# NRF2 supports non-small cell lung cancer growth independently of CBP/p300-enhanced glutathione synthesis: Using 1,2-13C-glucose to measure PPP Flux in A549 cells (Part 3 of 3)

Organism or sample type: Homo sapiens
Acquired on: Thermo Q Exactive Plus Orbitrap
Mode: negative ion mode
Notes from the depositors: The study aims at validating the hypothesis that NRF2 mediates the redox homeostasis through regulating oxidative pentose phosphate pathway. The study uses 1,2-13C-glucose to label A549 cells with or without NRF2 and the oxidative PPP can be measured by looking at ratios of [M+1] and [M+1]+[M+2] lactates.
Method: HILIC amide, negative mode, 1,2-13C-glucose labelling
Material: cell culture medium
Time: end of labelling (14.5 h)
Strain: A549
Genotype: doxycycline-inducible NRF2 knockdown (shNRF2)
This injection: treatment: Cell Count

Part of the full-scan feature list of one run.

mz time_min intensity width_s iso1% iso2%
194.993 4.57 1.1e5 6 - -
364.047 4.57 3.7e5 9 38 -
416.748 4.57 3.3e5 7 - -
116.968 4.57 2.5e5 4 - -
574.108 4.57 1.6e5 9 - -
194.896 4.57 1.1e5 2 - -
407.082 4.58 5.3e5 11 - -
249.100 4.58 1.1e5 4 - -
133.013 4.58 5.1e5 42 - -
407.751 4.58 2.3e5 7 - -
544.604 4.58 2.0e5 6 - -
284.920 4.58 1.5e5 32 - -
155.007 4.58 1.0e5 8 - -
118.926 4.59 9.4e5 37 - -
99.925 4.59 3.6e5 6 - -
116.923 4.59 2.2e5 8 - -
116.888 4.59 1.8e5 2 - -
378.318 4.59 1.7e5 3 - -
60.001 4.59 1.2e5 2 - -
194.896 4.59 1.2e5 3 - -
141.070 4.59 1.1e5 6 - -
416.413 4.59 3.8e5 5 - -
169.877 4.59 2.5e5 1 - -
370.061 4.59 1.6e5 6 - -
173.045 4.59 1.2e5 12 - -
60.031 4.59 1.7e5 4 - -
189.040 4.59 1.5e5 16 - -
143.020 4.59 1.0e5 1 - -
194.914 4.60 1.4e5 6 - -
242.362 4.60 1.0e5 4 - -
78.958 4.61 5.3e5 35 - -
181.013 4.61 1.3e5 6 - -
414.743 4.61 1.3e5 9 - -
282.550 4.61 1.1e5 1 - -
174.946 4.61 5.4e5 68 - -
274.881 4.61 4.2e5 52 - -
61.019 4.61 1.8e5 4 - -
295.920 4.61 1.2e5 7 - -
143.020 4.61 1.1e5 6 - -
220.971 4.61 1.1e5 4 - -
387.036 4.62 3.0e5 6 - -
215.030 4.62 1.4e5 6 - -
248.365 4.62 1.3e5 4 - -
276.676 4.62 1.3e5 2 - -
351.860 4.62 2.2e5 31 - -
222.367 4.62 1.6e5 5 - -
194.914 4.62 1.5e5 2 - -
244.357 4.63 1.0e6 6 40 -
366.559 4.63 8.1e5 7 - -
116.933 4.63 5.7e5 20 - -
213.707 4.63 5.2e5 6 - -
384.032 4.63 2.0e5 6 - -
62.003 4.63 1.9e5 2 - -
576.596 4.63 1.9e5 5 - -
60.031 4.63 1.6e5 2 - -
299.069 4.63 1.3e5 4 - -
343.059 4.63 8.3e5 6 11 -
277.075 4.63 6.4e5 5 - -
184.380 4.63 5.8e5 7 - -
321.064 4.63 5.7e5 7 56 -
169.877 4.63 2.8e5 5 - -
125.899 4.63 2.3e5 4 - -
235.698 4.63 1.5e5 7 - -
255.581 4.63 1.5e5 7 - -
356.049 4.64 5.2e5 23 - -
209.040 4.64 3.7e5 5 - -
60.019 4.64 2.7e5 3 - -
229.694 4.64 2.4e5 2 40 -
136.891 4.64 2.1e5 20 - -
165.050 4.64 1.7e5 3 - -
295.018 4.64 2.9e5 6 - -
269.026 4.64 2.9e5 4 55 -
116.886 4.64 2.4e5 4 - -
276.342 4.64 2.3e5 5 - -
245.036 4.64 2.1e5 5 - -
387.538 4.64 1.8e5 3 - -
364.831 4.64 1.4e5 4 - -
248.847 4.64 1.2e5 6 - -
237.030 4.65 1.1e6 6 - -
566.107 4.65 4.6e5 7 - -
199.043 4.65 4.2e5 4 46 -
343.561 4.65 4.2e5 5 - -
368.058 4.65 4.0e5 5 38 -
229.039 4.65 2.7e5 5 - -
267.030 4.65 1.6e5 11 - -
187.045 4.65 1.4e5 8 - -
239.033 4.65 1.2e5 7 - -
94.979 4.65 1.3e6 43 - -
277.576 4.65 3.4e5 5 - -
373.051 4.65 3.3e5 4 - -
382.574 4.65 1.5e5 5 - -
256.020 4.65 1.4e5 3 - -
731.116 4.66 3.4e5 6 45 -
251.029 4.66 3.1e5 6 - -
184.714 4.66 2.4e5 7 - -
362.071 4.66 2.0e5 3 - -
367.060 4.66 1.8e5 5 - -
577.098 4.66 1.6e5 4 - -
401.078 4.66 1.3e5 2 - -
228.370 4.66 1.7e6 5 - -
255.080 4.66 3.6e5 5 - -
356.551 4.66 2.6e5 6 - -
116.923 4.66 2.2e5 2 - -
352.858 4.66 1.5e5 5 - -
415.017 4.66 1.4e5 5 - -
378.720 4.66 1.4e5 3 - -
365.280 4.66 1.4e5 5 - -
382.403 4.66 1.2e5 1 - -
124.990 4.66 1.2e5 35 - -
277.696 4.66 1.2e5 4 - -
276.941 4.66 1.1e5 8 - -
378.564 4.67 2.5e5 4 - -
166.022 4.67 2.3e5 68 - -
60.031 4.67 1.7e5 5 - -
377.403 4.67 7.8e5 5 35 -
311.020 4.67 4.3e5 20 19 -
116.968 4.67 2.5e5 5 - -
116.923 4.67 2.2e5 2 - -
414.038 4.67 2.0e5 6 - -
245.371 4.67 1.6e5 7 - -
347.044 4.67 1.4e5 6 - -
245.026 4.67 1.3e5 5 - -
249.100 4.67 1.2e5 6 - -
132.922 4.67 9.6e5 16 - -
565.605 4.67 7.1e5 8 37 -
255.686 4.67 3.3e5 3 - -
60.019 4.67 2.7e5 2 - -
214.041 4.67 2.1e5 7 - -
125.899 4.67 2.0e5 2 - -
209.542 4.67 1.2e5 4 - -
505.756 4.67 1.1e5 3 - -
134.894 4.68 5.5e5 57 - -
237.364 4.68 5.2e5 5 27 -
384.396 4.68 4.7e5 5 35 -
282.550 4.68 2.4e5 4 - -
505.088 4.68 1.9e5 8 - -
95.979 4.68 1.2e5 9 - -
389.062 4.68 1.1e5 3 - -
273.883 4.68 8.9e5 60 - -
196.903 4.68 7.3e5 66 - -
228.705 4.68 6.8e5 6 - -
295.353 4.68 1.6e5 6 - -
373.554 4.68 1.1e5 11 - -
287.794 4.69 2.3e5 3 - -
248.846 4.69 1.1e5 5 - -
101.060 4.69 1.1e5 48 - -
246.937 4.69 1.1e5 16 - -
125.899 4.70 2.1e5 3 - -
505.422 4.70 1.8e5 3 - -
384.062 4.70 6.5e5 7 - -
378.814 4.70 2.5e5 5 - -
219.007 4.70 1.9e5 45 - -
372.560 4.70 1.6e5 3 - -
384.310 4.70 1.1e5 5 - -
99.924 4.71 3.4e5 3 - -
169.877 4.71 2.7e5 5 - -
352.928 4.71 1.1e5 3 - -
282.299 4.71 2.9e5 7 - -
376.390 4.71 2.0e5 9 - -
371.728 4.71 1.3e5 9 - -
197.048 4.71 1.1e5 11 - -
112.954 4.71 7.5e5 36 - -
161.913 4.71 1.8e5 43 - -
194.915 4.71 1.5e5 25 - -
194.896 4.72 1.2e5 2 - -
120.021 4.72 1.1e6 5 - -
125.899 4.73 2.3e5 2 - -
130.956 4.73 1.1e5 15 - -
210.900 4.73 3.1e5 55 - -
372.320 4.74 1.1e5 6 - -
99.924 4.74 3.3e5 2 - -
116.968 4.74 2.4e5 5 - -
249.101 4.74 1.1e5 5 - -
515.763 4.75 1.5e5 4 - -
95.980 4.75 1.1e5 3 - -
60.019 4.76 2.6e5 3 - -
143.020 4.76 1.2e5 31 - -
125.899 4.76 2.4e5 2 - -
363.068 4.76 2.1e5 8 - -
372.069 4.76 1.1e5 1 - -
194.993 4.76 1.1e5 5 - -
271.547 4.77 3.4e5 3 - -
283.788 4.77 2.9e5 6 - -
165.021 4.77 1.2e5 50 - -
333.072 4.77 1.2e5 7 - -
287.794 4.77 1.1e5 3 - -
155.063 4.77 1.1e5 5 - -
288.040 4.77 1.5e6 8 - -
293.536 4.77 3.1e5 2 - -
270.889 4.77 2.2e5 35 - -
397.375 4.77 1.3e5 2 - -
277.043 4.77 1.1e5 5 - -
350.861 4.78 6.9e5 51 - -
169.877 4.78 2.5e5 2 - -
318.409 4.78 1.7e5 6 - -
566.097 4.78 1.5e6 10 - -
282.796 4.78 1.4e6 11 - -
288.291 4.78 9.8e5 7 - -
428.838 4.78 1.6e5 13 - -
293.787 4.78 1.6e5 5 - -
289.082 4.78 1.6e5 3 - -
516.097 4.78 1.3e5 9 - -
197.902 4.78 1.2e5 29 - -
362.399 4.79 6.8e5 9 - -
283.538 4.79 3.6e5 8 27 -
379.065 4.79 3.3e5 5 - -
116.886 4.79 2.5e5 2 - -
283.297 4.79 2.3e5 9 - -
292.285 4.79 1.3e5 8 - -
123.055 4.79 1.1e5 2 - -
194.817 4.79 1.1e5 5 - -
94.979 4.79 1.3e6 4 - -
288.542 4.79 4.9e5 8 - -
392.051 4.79 3.9e5 7 37 -
370.869 4.79 2.1e5 50 - -
385.058 4.79 8.8e5 8 - -
567.100 4.79 4.4e5 10 - -
577.088 4.79 3.3e5 7 66 -
390.047 4.79 2.9e5 5 54 -
378.399 4.79 2.5e5 5 47 -
271.798 4.79 2.2e5 7 - -
505.756 4.79 1.3e5 2 - -
410.371 4.79 1.1e5 2 - -
260.550 4.80 1.6e5 6 - -
125.899 4.80 2.2e5 2 - -
116.924 4.80 2.1e5 4 - -
511.097 4.80 2.0e5 4 - -
272.049 4.80 1.4e5 4 - -
284.047 4.80 1.3e5 5 - -
120.021 4.81 8.2e5 9 - -
347.736 4.81 3.4e5 3 51 -
116.968 4.81 2.4e5 6 - -
379.399 4.81 2.0e5 3 - -
567.602 4.81 1.6e5 6 - -
216.560 4.81 1.4e5 4 - -
154.994 4.81 1.3e5 13 - -
249.100 4.81 1.1e5 4 - -
95.951 4.81 7.5e5 62 - -
155.063 4.81 1.2e5 6 - -
391.717 4.82 4.5e5 6 - -
382.728 4.82 1.1e5 6 - -
566.598 4.82 1.2e6 10 - -
125.899 4.82 2.4e5 1 - -
388.316 4.82 1.5e5 7 53 -
194.896 4.82 1.1e5 2 - -
510.763 4.83 2.8e5 4 - -
116.923 4.83 2.5e5 12 - -
496.762 4.83 1.1e5 9 - -
196.910 4.83 2.6e5 40 - -
100.003 4.83 1.4e5 47 - -
237.871 4.83 1.2e5 10 - -
382.820 4.84 3.5e5 5 - -
321.533 4.84 1.2e5 2 - -
289.417 4.84 1.1e5 3 - -
125.899 4.84 2.4e5 3 - -
315.928 4.84 1.8e5 7 - -
389.713 4.85 3.6e5 7 - -
87.044 4.85 1.1e5 9 - -
376.724 4.85 1.1e5 6 - -
192.911 4.85 1.0e6 66 - -
116.888 4.85 1.8e5 1 - -
137.026 4.85 1.2e5 6 - -
252.924 4.85 1.1e5 7 - -
123.901 4.86 8.0e5 27 - -
292.034 4.86 2.8e5 2 - -
169.877 4.86 2.5e5 17 - -
378.386 4.86 1.6e5 2 - -
198.983 4.86 1.1e5 45 - -
209.040 4.86 1.4e5 3 - -
248.987 4.86 1.2e5 14 - -
85.998 4.86 1.1e5 10 - -
194.992 4.87 1.2e5 3 - -
94.979 4.88 1.3e6 5 - -
178.842 4.88 1.1e5 3 - -
123.055 4.88 1.1e5 10 - -
116.923 4.88 2.3e5 3 - -
60.014 4.88 1.3e5 14 - -
372.320 4.88 1.3e5 3 - -
116.933 4.88 5.7e5 14 - -
292.892 4.88 3.9e5 69 - -
248.846 4.88 1.0e5 7 - -
116.886 4.89 2.4e5 3 - -
125.899 4.89 2.3e5 3 - -
295.018 4.89 1.2e5 2 - -
311.169 4.90 2.1e5 64 - -
260.550 4.90 1.5e5 5 - -
278.293 4.90 1.1e5 3 - -
288.793 4.91 2.2e5 2 - -
272.049 4.91 1.1e5 5 - -
116.968 4.92 2.4e5 5 - -
155.008 4.92 1.3e5 5 - -
382.394 4.92 1.2e5 6 - -
155.063 4.92 1.1e5 5 - -
125.899 4.93 2.3e5 2 - -
286.912 4.94 4.7e5 63 - -
155.007 4.94 1.3e5 9 - -
94.979 4.94 1.4e6 7 - -
99.925 4.94 3.3e5 8 - -
116.886 4.94 2.5e5 5 - -
61.971 4.94 2.3e5 5 - -
324.915 4.94 1.2e5 53 - -
194.896 4.94 1.2e5 7 - -
194.818 4.94 1.1e5 7 - -
132.922 4.95 8.1e5 6 - -
116.923 4.95 2.3e5 9 - -
325.184 4.95 1.6e5 11 - -
226.875 4.95 1.2e5 5 - -
424.081 4.95 1.1e5 8 - -
125.899 4.96 2.4e5 4 - -
368.871 4.96 1.8e5 36 - -
518.419 4.96 1.7e5 6 - -
333.072 4.96 1.2e5 3 - -
342.925 4.96 1.5e5 20 - -
211.931 4.96 1.1e5 10 - -
372.069 4.97 1.5e5 1 - -
278.042 4.97 1.1e5 8 - -
334.939 4.97 1.6e5 24 - -
224.877 4.98 3.2e5 84 - -
184.380 4.98 1.1e5 10 - -
173.003 4.98 2.7e5 55 - -
130.956 4.98 1.5e5 59 - -
120.021 4.99 5.8e5 10 - -
125.899 4.99 2.7e5 4 - -
292.285 5.00 1.1e5 3 - -
378.564 5.00 1.4e5 9 - -
293.787 5.01 1.2e5 4 - -
116.887 5.01 2.0e5 2 - -
60.001 5.01 1.3e5 2 - -
310.849 5.01 1.3e5 6 - -
60.031 5.02 1.7e5 5 - -
155.063 5.02 1.1e5 5 - -
116.968 5.02 2.4e5 5 - -
116.924 5.03 1.8e5 5 - -
394.308 5.03 1.4e5 7 - -
154.994 5.03 1.3e5 7 - -
94.979 5.04 1.3e6 1 - -
142.016 5.04 5.0e5 16 - -
290.894 5.04 1.9e5 49 - -
388.562 5.04 3.6e5 6 54 -
60.019 5.04 2.4e5 2 - -
378.814 5.04 1.4e5 1 - -
392.908 5.04 1.3e5 29 - -
118.932 5.04 3.2e5 19 - -
125.899 5.04 2.8e5 2 - -
339.904 5.04 2.2e5 84 - -
383.819 5.04 1.8e5 9 - -
518.753 5.04 1.6e5 3 - -
210.931 5.05 7.2e5 71 - -
273.891 5.05 2.4e5 19 - -
394.057 5.05 1.6e5 9 - -
372.319 5.05 1.4e5 3 - -
129.018 5.05 1.2e5 7 - -
512.094 5.05 1.1e5 11 - -
284.039 5.05 1.1e5 2 - -
228.705 5.05 1.1e5 2 - -
511.425 5.05 5.4e5 18 - -
176.843 5.05 1.1e5 46 - -
383.317 5.06 7.4e5 23 - -
456.996 5.06 1.2e5 33 - -
385.393 5.06 1.1e5 7 - -
118.926 5.07 8.2e5 44 - -
112.954 5.07 6.3e5 31 - -
511.759 5.07 2.5e5 9 - -
252.979 5.07 1.5e5 41 - -
278.042 5.07 1.3e5 4 - -
383.066 5.07 7.9e5 21 - -
217.011 5.07 1.9e5 8 - -
220.971 5.07 1.6e5 52 - -
348.070 5.07 1.1e5 10 - -
372.070 5.07 1.1e5 4 51 -
310.648 5.08 1.6e5 3 - -
283.788 5.08 1.4e5 4 - -
378.815 5.08 1.2e5 2 - -
116.930 5.08 5.2e5 1 - -
125.899 5.08 3.2e5 3 - -
383.568 5.08 4.1e5 11 - -
116.923 5.08 2.1e5 6 - -
306.251 5.08 1.6e5 5 - -
200.023 5.08 1.2e5 62 - -
233.924 5.09 2.4e5 67 - -
184.937 5.09 2.1e5 69 - -
125.899 5.10 2.6e5 2 - -
116.888 5.10 1.7e5 2 - -
94.979 5.10 1.4e6 6 - -
232.924 5.10 1.4e6 88 - -
116.968 5.10 2.4e5 5 - -
169.877 5.11 2.7e5 12 - -
116.923 5.11 2.1e5 1 - -
306.452 5.11 1.7e5 5 - -
194.896 5.11 1.1e5 8 - -
228.705 5.11 1.1e5 4 - -
99.925 5.11 3.2e5 10 - -
288.909 5.11 2.4e5 21 - -
127.896 5.11 1.3e5 28 - -
511.091 5.12 5.1e5 17 - -
60.019 5.12 2.5e5 5 - -
391.909 5.12 2.3e5 72 - -
365.064 5.12 1.3e5 2 - -
311.902 5.12 1.3e5 8 - -
292.034 5.12 1.1e5 5 - -
